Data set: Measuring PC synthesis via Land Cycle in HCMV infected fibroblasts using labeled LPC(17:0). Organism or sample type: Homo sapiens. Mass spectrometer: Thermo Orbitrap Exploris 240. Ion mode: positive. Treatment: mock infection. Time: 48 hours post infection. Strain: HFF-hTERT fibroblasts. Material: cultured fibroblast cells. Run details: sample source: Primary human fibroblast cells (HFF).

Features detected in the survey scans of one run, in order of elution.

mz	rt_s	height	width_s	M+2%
417.1439	984	7.7e4	138	-
497.3815	993	1.3e5	256	-
490.3890	994	5.7e4	43	-
454.2281	998	7.6e4	80	-
399.3379	1002	5.0e4	36	-
467.2621	1005	1.1e5	335	-
441.1883	1005	6.5e4	132	-
472.2174	1007	9.8e4	158	-
231.0062	1010	5.3e4	63	-
838.7844	1014	5.7e4	18	-
684.3218	1015	8.0e4	151	-
794.4465	1017	5.1e4	64	-
904.8318	1018	7.6e4	18	-
512.2642	1023	6.7e4	159	-
725.3654	1024	1.4e5	379	-
576.4173	1026	5.8e4	30	-
493.2584	1027	7.7e4	197	-
535.1525	1029	6.6e4	67	-
467.1651	1030	1.0e5	206	-
382.3163	1030	5.5e4	24	-
396.3320	1030	1.0e5	114	-
502.4101	1032	1.8e5	642	-
420.3447	1033	8.0e4	167	-
726.3688	1035	7.6e4	136	-
485.1587	1035	6.0e4	94	-
457.1364	1035	1.3e5	128	-
989.9286	1035	5.0e4	23	-
277.1797	1036	6.4e4	209	-
499.1832	1037	6.6e4	86	-
696.6130	1037	5.0e4	81	-
442.2280	1039	4.0e5	480	-
579.2715	1039	6.3e4	61	-
453.2247	1040	2.2e5	517	-
767.4120	1040	6.0e4	202	-
428.1760	1040	1.0e5	60	-
484.2750	1041	9.1e4	193	-
423.2142	1043	5.9e5	593	-
726.4358	1043	5.4e4	72	-
531.2716	1044	1.7e5	399	-
521.3665	1044	1.5e5	393	-
756.6976	1044	6.6e4	165	-
339.3449	1044	1.0e5	385	-
358.3679	1044	1.0e5	334	-
415.2115	1044	8.1e4	45	-
683.3184	1045	1.8e5	369	-
464.2642	1047	1.4e5	428	-
381.2975	1047	9.3e4	208	-
279.1590	1048	2.0e5	597	-
773.3650	1048	5.8e4	100	-
424.2175	1049	1.8e5	450	-
572.4882	1049	1.4e5	345	-
707.3546	1049	6.9e4	176	-
466.1447	1050	8.6e4	97	-
353.2661	1050	7.8e4	167	-
490.2280	1052	2.7e5	455	-
471.2141	1052	2.7e5	503	-
554.3474	1052	8.4e4	75	-
449.1546	1052	5.2e4	85	-
596.3580	1052	5.0e4	224	-
400.1811	1053	5.6e5	449	-
366.3730	1053	1.0e5	207	-
904.8320	1053	8.4e4	29	-
420.2461	1053	5.8e4	147	-
574.2021	1054	5.9e4	46	-
359.2046	1054	2.6e5	681	-
989.9283	1054	6.2e4	8	-
286.3014	1055	8.9e4	67	-
610.4099	1056	1.4e5	319	-
532.3631	1056	7.5e4	206	-
282.2790	1056	5.9e4	172	-
966.8471	1056	5.3e4	53	-
425.1360	1056	5.1e4	40	-
418.2588	1057	5.2e5	715	-
563.4142	1057	1.0e5	124	-
404.2068	1058	3.1e5	572	-
740.6756	1058	1.1e5	113	-
341.2685	1058	9.1e4	352	-
470.2229	1058	7.0e4	68	-
968.8625	1058	5.5e4	98	-
395.2258	1059	3.4e5	477	-
401.1845	1059	6.5e4	89	-
212.2009	1061	5.5e4	59	-
422.2173	1062	2.0e5	466	-
532.2749	1062	7.2e4	144	-
484.3843	1064	1.5e5	318	-
377.1959	1066	1.3e5	419	-
377.2152	1068	2.7e5	544	-
811.7568	1068	5.8e4	38	-
702.3996	1068	8.1e4	53	-
562.4100	1069	2.6e5	368	-
526.2023	1069	1.2e5	169	-
506.3474	1069	8.2e4	145	-
520.3632	1070	4.7e5	423	-
484.1553	1070	2.1e5	172	-
616.5417	1070	1.6e5	262	-
665.3081	1070	1.0e5	215	-
878.8165	1070	9.0e4	128	-
658.4098	1070	5.9e4	197	-
372.3472	1070	5.3e4	100	-
568.3630	1071	4.4e5	435	-
